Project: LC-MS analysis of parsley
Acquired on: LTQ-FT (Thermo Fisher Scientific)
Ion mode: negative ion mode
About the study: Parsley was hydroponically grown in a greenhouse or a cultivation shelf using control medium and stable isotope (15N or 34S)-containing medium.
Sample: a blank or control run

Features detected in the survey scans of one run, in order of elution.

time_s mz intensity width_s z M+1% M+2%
5873 552.531 2.9e3 28 - - -
5873 850.034 2.3e3 17 - - -
5873 299.260 1.7e3 194 - - -
5873 356.468 1.4e3 23 - - -
5873 269.213 1.2e3 23 - - -
5873 497.349 1.2e3 169 - - -
5873 313.239 8.4e2 110 - - -
5876 650.011 3.8e3 20 - - -
5876 581.592 3.5e3 14 - - -
5876 581.600 3.1e3 20 - - -
5876 526.210 3.0e3 20 - - -
5876 650.021 2.5e3 17 - - -
5876 690.638 2.2e3 9 - - -
5876 552.515 2.0e3 20 - - -
5876 442.012 1.3e3 23 - - -
5876 381.301 1.2e3 63 - - -
5876 334.864 1.2e3 26 - - -
5876 381.049 1.2e3 28 - - -
5879 690.668 3.3e3 60 - - -
5879 480.472 3.1e3 31 - - -
5879 1348.936 1.4e3 23 - - -
5879 976.947 1.1e3 255 - - -
5879 524.193 1.0e3 23 - - -
5879 613.396 9.5e2 65 - - -
5879 516.854 9.0e2 40 - - -
5879 465.432 8.6e2 43 - - -
5882 480.439 4.0e3 11 - - -
5882 552.505 3.1e3 23 - - -
5882 555.391 1.2e3 87 - - -
5882 499.328 8.7e2 68 - - -
5882 1114.098 8.1e2 20 - - -
5882 427.307 8.1e2 308 - - -
5882 623.452 8.0e2 31 - - -
5885 552.539 3.3e3 25 - - -
5885 409.291 2.0e3 31 - - -
5885 502.309 1.7e3 17 - - -
5885 539.396 1.5e3 64 - - -
5885 1118.881 1.1e3 68 - - -
5885 394.670 1.1e3 68 - - -
5885 623.417 8.8e2 54 - - -
